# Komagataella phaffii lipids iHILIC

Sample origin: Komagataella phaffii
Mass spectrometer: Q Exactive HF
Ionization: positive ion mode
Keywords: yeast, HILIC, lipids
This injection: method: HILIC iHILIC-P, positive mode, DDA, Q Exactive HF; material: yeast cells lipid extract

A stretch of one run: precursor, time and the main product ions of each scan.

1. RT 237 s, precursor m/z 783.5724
(184.0767, 100), (185.0800, 12), (184.0564, 6), (424.3550, 3), (266.3106, 3), (365.3951, 3), (515.9001, 3), (395.9597, 3), (316.8138, 3)

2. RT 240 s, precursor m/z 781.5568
(184.0734, 100), (185.0780, 16), (531.4064, 3), (463.2230, 3), (414.4791, 3), (185.0162, 3), (226.2578, 3), (76.9261, 3)
